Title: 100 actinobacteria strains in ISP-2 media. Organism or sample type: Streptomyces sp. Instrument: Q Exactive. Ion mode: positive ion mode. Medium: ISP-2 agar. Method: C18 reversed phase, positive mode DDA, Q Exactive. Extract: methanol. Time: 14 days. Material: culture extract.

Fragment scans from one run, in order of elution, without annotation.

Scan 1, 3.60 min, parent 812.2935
294.1700   100
198.0760   52
162.0761   38
305.0801   21
328.1577   21
276.1593   21
443.1672   17
126.0550   17
471.1617   16
116.0165   15
182.0636   15
273.1075   12
277.1433   11
310.1465   11
308.1316   9
295.1731   9
258.1490   8
347.0728   8
232.0635   8
259.1330   8
180.0654   7
311.1309   5

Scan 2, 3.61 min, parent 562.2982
272.1716   100
298.1509   98
562.2980   21
213.1233   17
299.1543   8
273.1756   6
463.2295   6
173.1032   4
199.0827   3
127.0975   3
306.1443   2
220.0969   2
252.1454   2
445.2201   2
116.0706   2
258.1234   1
323.1416   1
192.1015   1
205.0971   1

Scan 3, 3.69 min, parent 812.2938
294.1700   100
198.0760   49
162.0761   31
328.1576   27
276.1594   24
305.0798   22
471.1619   22
443.1669   19
126.0550   19
182.0632   17
116.0165   15
273.1079   12
310.1468   10
347.0730   10
259.1329   9
295.1733   8
258.1483   8
277.1433   8
232.0637   7
366.1183   6
339.0675   6
342.1195   5

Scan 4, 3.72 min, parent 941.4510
316.1654   100
212.1028   87
269.1073   51
311.1712   50
765.3345   44
455.1707   36
334.1619   14
328.1976   13
309.1019   12
626.2911   12
748.3107   11
767.3870   11
924.4240   9
317.1697   8
793.3340   8
283.1760   8
631.2861   7
438.1450   7
766.3348   7
167.0811   6
193.9153   6
782.3661   6

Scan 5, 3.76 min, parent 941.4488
316.1653   100
212.1030   74
311.1714   50
269.1075   49
765.3355   40
455.1704   27
309.1018   16
767.3846   15
283.1765   13
328.1972   13
614.2587   12
631.2857   11
924.4249   10
810.3500   10
766.3341   9
626.2930   9
317.1693   8
748.3111   7
500.1939   7
294.1698   7
793.3311   7
229.1290   6

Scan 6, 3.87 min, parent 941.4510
316.1656   100
212.1028   86
311.1712   49
269.1071   44
765.3361   41
455.1716   37
767.3865   14
748.3076   14
309.1024   14
283.1755   13
626.2916   12
328.1982   12
631.2855   10
924.4236   10
766.3366   10
213.1063   9
793.3287   8
495.2343   8
614.2612   8
184.1081   7
266.1499   6
438.1426   6

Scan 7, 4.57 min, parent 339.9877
339.9879   100
293.9822   51
252.9558   22
204.0477   18
186.0583   15
235.9946   13
142.0685   10
205.0513   4
180.0477   4
294.9850   4
160.0426   3
187.0615   3
220.0462   3
209.0784   2
251.9720   2
262.0100   2
140.0527   2
193.9840   1
253.9587   1
181.0506   1
143.0718   1
123.0802   1

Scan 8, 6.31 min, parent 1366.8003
456.2720   100
438.2615   78
315.2530   53
395.2192   50
155.0103   14
439.2647   5
457.2756   5
396.2223   3
216.0632   3
316.2566   2
198.0526   2
413.2295   1
478.2553   1

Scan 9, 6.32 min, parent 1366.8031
456.2720   100
438.2615   84
395.2193   53
315.2529   53
155.0103   17
457.2757   6
439.2646   4
216.0631   3
316.2563   3
396.2233   2
413.2307   2
198.0526   1
173.0211   1
1108.7537   1

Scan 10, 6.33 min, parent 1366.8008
456.2719   100
438.2614   87
315.2529   52
395.2192   50
155.0103   16
457.2748   8
439.2647   5
216.0630   3
316.2565   3
396.2226   2
173.0208   1
413.2290   1
478.2548   1
198.0524   1
435.2131   1

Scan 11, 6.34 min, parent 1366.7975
456.2721   100
438.2616   89
315.2529   54
395.2193   49
155.0103   18
457.2751   8
439.2647   6
316.2563   4
216.0631   4
396.2218   3
478.2532   2
198.0530   1
142.0265   1
413.2296   1

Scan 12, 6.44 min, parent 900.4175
335.0736   100
261.0370   33
173.0209   17
299.2580   13
369.2632   8
336.0770   5
225.2211   5
387.2732   4
109.0283   3
155.0103   3
127.0389   2
163.0599   2
523.2673   2
300.2610   1
145.0494   1
262.0406   1

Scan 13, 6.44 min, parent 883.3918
335.0735   100
261.0369   56
173.0209   40
299.2579   13
369.2635   9
225.2213   7
336.0768   6
109.0284   6
127.0389   5
163.0599   5
155.0102   4
145.0494   2
387.2737   2
317.0630   2
370.2664   2
262.0402   1
300.2607   1
243.0263   1
109.1013   1

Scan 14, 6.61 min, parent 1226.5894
1226.5911   100
818.3301   47
819.3331   10
933.3541   8
1208.5764   7
1139.5535   7
801.3044   6
1182.5652   6
1167.5459   6
731.2938   5
674.2740   4
739.9578   4
790.3962   4
293.1510   4
240.8836   3
186.9709   3
135.9249   3
313.8677   3
393.2407   3
555.4706   3
578.5796   3
189.7715   3

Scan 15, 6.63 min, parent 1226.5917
1226.5905   100
818.3287   42
933.3531   10
1209.5486   10
674.2736   8
552.1232   8
617.8997   7
403.4230   7
708.9559   7
345.2903   5
100.0510   5

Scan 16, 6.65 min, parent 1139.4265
261.0369   100
335.0735   83
405.0791   32
109.0284   22
243.0262   20
173.0208   18
387.0686   14
369.0578   11
225.0157   10
127.0389   10
163.0601   8
383.2789   8
336.0765   5
239.2370   5
365.2693   4
145.0495   4
401.2898   3
351.0482   3
207.0053   2
262.0400   2
313.2737   2
406.0818   2

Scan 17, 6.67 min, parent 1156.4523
335.0735   100
261.0369   86
405.0790   47
109.0284   17
243.0262   16
387.0684   15
173.0208   12
369.0581   10
127.0388   8
383.2787   7
225.0155   7
336.0775   4
239.2371   4
163.0599   4
401.2897   3
365.2683   3
145.0495   3
406.0813   3
351.0474   2
262.0410   2
285.0372   2
155.0103   2

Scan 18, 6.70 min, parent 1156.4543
335.0735   100
261.0369   86
405.0790   46
243.0264   17
387.0685   16
109.0284   15
369.0577   13
173.0210   10
127.0388   9
225.0161   9
383.2789   8
163.0599   5
239.2368   4
351.0474   4
401.2903   3
365.2682   3
145.0494   3
336.0768   3
406.0826   2
303.0475   2
388.0721   1
262.0399   1

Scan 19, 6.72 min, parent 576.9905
251.9717   100
210.9993   70
339.0038   52
295.0139   44
261.0262   31
489.9588   21
455.9711   14
319.9438   12
168.9888   10
292.9980   7
238.9942   6
254.0050   6
323.0086   6
252.9751   5
261.9561   5
279.9666   5
499.0137   5
340.0065   5
289.0210   4
533.0005   4
299.2579   4
366.9986   3

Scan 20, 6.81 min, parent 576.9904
251.9717   100
210.9993   78
339.0038   63
295.0139   44
261.0262   33
489.9587   22
455.9711   16
168.9888   13
319.9438   11
254.0052   7
292.9983   7
499.0132   6
238.9941   6
323.0085   6
252.9754   5
261.9561   5
340.0058   4
281.9998   4
279.9663   4
297.9774   4
289.0214   4
461.9635   4

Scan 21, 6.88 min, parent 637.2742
311.2579   100
312.2612   13
155.0103   11
291.0029   5
229.0472   3
123.0804   3
447.2497   3
247.0577   3
211.0366   2
173.0212   2
115.0753   2
111.0804   2
121.1011   1
135.1167   1
234.9764   1
109.1011   1
113.0596   1

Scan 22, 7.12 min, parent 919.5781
313.2736   100
325.2737   33
314.2770   12
326.2766   4
448.2824   4
405.2396   2
123.0415   2
466.2928   2
216.0628   1
294.2794   1
155.0104   1

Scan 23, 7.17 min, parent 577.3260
167.0815   100
149.0710   54
265.0583   38
185.0920   33
164.0706   23
313.2735   20
577.3263   7
559.3142   6
247.0476   6
168.0847   6
123.0804   5
165.0742   3
151.0865   3
113.0597   3
314.2771   3
101.0597   2
339.0957   2
109.1012   2
136.0757   2
150.0742   2
111.0805   2
115.0754   2

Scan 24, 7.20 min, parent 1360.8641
313.2736   100
436.2820   58
454.2927   51
393.2400   13
314.2775   7
282.2791   5
437.2857   4
155.0103   3
455.2952   2
1307.4343   2
216.0638   2
520.8429   1
198.0523   1
123.0889   1
305.3548   1
252.2704   1
276.2069   1
635.8534   1
107.1251   1
591.3743   1
592.3373   1
123.0802   1

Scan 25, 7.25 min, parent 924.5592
313.2736   100
436.2820   15
314.2768   11
454.2936   9
282.2792   8
393.2402   7
339.2896   6
123.0805   4
155.0099   4
113.0597   3
198.0522   3
123.0416   3
216.0630   3
476.2736   2
775.6059   2
139.0756   2
115.0754   2
270.2691   2
138.8289   2

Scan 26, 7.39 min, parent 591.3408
167.0815   100
265.0584   70
149.0710   51
185.0920   37
327.2894   24
573.3302   14
591.3408   14
247.0478   12
123.0804   6
168.0847   5
113.0597   5
328.2932   4
266.0617   4
574.3332   4
101.0597   4
111.0804   4
555.3181   3
164.0707   3
339.0950   2
150.0745   2
186.0948   2
123.0417   2

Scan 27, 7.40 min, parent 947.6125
327.2894   100
339.2894   83
450.2983   22
328.2928   14
407.2560   12
340.2928   12
468.3082   12
462.2977   12
155.0104   9
296.2950   9
216.0632   6
123.0804   5
308.2947   5
419.2558   5
480.3078   5
490.2896   4
265.2522   4
137.0570   4
195.0990   4
123.0416   4
198.0521   3
785.3733   3

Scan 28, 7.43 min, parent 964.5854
327.2893   100
450.2975   12
407.2554   11
328.2928   10
296.2945   7
468.3083   6
155.0101   3
451.3011   2
123.0414   2
216.0631   2
198.0522   2
123.0804   2
113.0596   2
137.0573   2
408.2590   2
111.0805   1
469.3118   1
325.2729   1
775.6768   1

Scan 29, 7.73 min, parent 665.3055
339.2894   100
340.2928   13
155.0104   10
291.0026   4
229.0473   3
247.0580   2
173.0210   2
211.0366   2
523.4720   2
109.1012   2
475.2817   2
123.0804   2
111.0805   2
234.9763   1
121.1011   1
524.4754   1
123.0417   1
135.1167   1
113.0596   1
107.0853   1
123.1167   1

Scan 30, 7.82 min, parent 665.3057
339.2893   100
340.2927   13
155.0103   11
291.0029   4
173.0209   3
229.0472   3
247.0576   3
475.2816   2
211.0365   2
234.9765   2
109.1012   2
121.1012   1
523.4706   1
135.1166   1
309.0134   1

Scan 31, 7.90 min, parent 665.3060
339.2894   100
340.2927   14
155.0103   11
291.0029   4
229.0471   4
173.0209   3
211.0365   3
247.0577   2
109.1012   2
475.2817   2
234.9765   2
523.4722   2
135.1169   1
265.2522   1
123.0805   1

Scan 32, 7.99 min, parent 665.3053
339.2893   100
340.2927   14
155.0103   11
291.0027   4
173.0209   4
229.0473   3
247.0577   3
475.2816   3
211.0363   3
523.4717   2
109.1011   2
496.2688   2
121.1011   2
552.3319   2
123.0416   1
234.9767   1
123.0804   1
524.4750   1

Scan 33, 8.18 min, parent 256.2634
256.2634   100
137.0961   76
173.9848   18
139.0753   9
179.1066   9
190.0008   8
123.0803   7
109.1012   7
191.9958   7
215.0113   6
191.9718   6
138.0994   6
193.1224   6
197.1168   6
238.1438   5
239.1278   5
214.9875   4
221.1171   4
113.0598   4
111.0441   4
109.0648   4
174.9797   3

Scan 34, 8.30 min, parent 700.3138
659.2874   100
660.2905   24
700.3140   18

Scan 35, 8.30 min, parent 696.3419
581.2429   100
637.3055   28
525.1800   27
582.2462   18
638.3090   6
526.1833   4
393.0860   3
469.1182   3
337.0238   2
123.0415   2
123.0802   1

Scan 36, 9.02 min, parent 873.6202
455.3130   100
441.2974   92
456.3164   14
442.3011   12
496.3394   4
315.1565   3
482.3242   3
329.1731   1
483.3278   1

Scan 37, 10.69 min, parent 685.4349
685.4357   100
123.0417   16
181.0835   8
223.0941   7
209.0784   6
137.0570   6
253.1045   5
193.0836   5
237.1096   5
267.1197   4
329.1570   4
197.0780   4
313.7665   4
395.2020   4
295.1514   4
195.1001   3
656.9577   3
291.1566   3
495.4015   3
251.1250   3
472.5778   3
683.9232   3
